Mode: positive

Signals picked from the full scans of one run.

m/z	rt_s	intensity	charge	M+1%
706.325	429	5.2e1	-	-
135.120	429	4.8e1	-	-
424.132	429	3.5e1	-	-
1038.499	429	2.7e1	-	-
1065.461	429	1.6e1	-	-
159.119	430	8.0e1	-	-
709.327	430	7.2e1	-	-
360.264	430	7.2e1	1	21
1091.422	430	5.9e1	1	97
692.314	430	5.0e1	-	-
239.174	430	3.0e1	-	-
150.142	430	2.8e1	-	-
267.060	430	5.0e1	-	-
387.129	430	4.6e1	-	-
1095.421	430	2.9e1	1	76
718.324	430	2.7e1	-	-
107.089	430	2.6e1	-	-
328.227	430	1.9e1	-	-
721.314	430	1.8e1	-	-
307.076	431	5.8e1	-	-
281.089	432	2.7e1	-	-
186.958	434	4.0e1	-	-
130.013	435	2.1e1	-	-
169.981	435	1.6e1	-	-
128.958	436	5.3e1	-	-
154.998	436	1.8e1	-	-
130.970	437	6.0e1	-	-
141.962	437	4.5e1	-	-
158.007	438	3.3e1	-	-
111.986	438	2.4e1	-	-
112.962	438	1.5e1	-	-
549.097	438	1.5e1	-	-
130.973	439	5.2e1	-	-
529.131	439	2.9e1	-	-
115.971	440	1.8e1	-	-
130.970	441	6.1e1	-	-
113.970	441	5.8e1	-	-
156.967	442	1.5e1	-	-
102.023	442	1.5e1	-	-
226.177	443	4.3e1	-	-
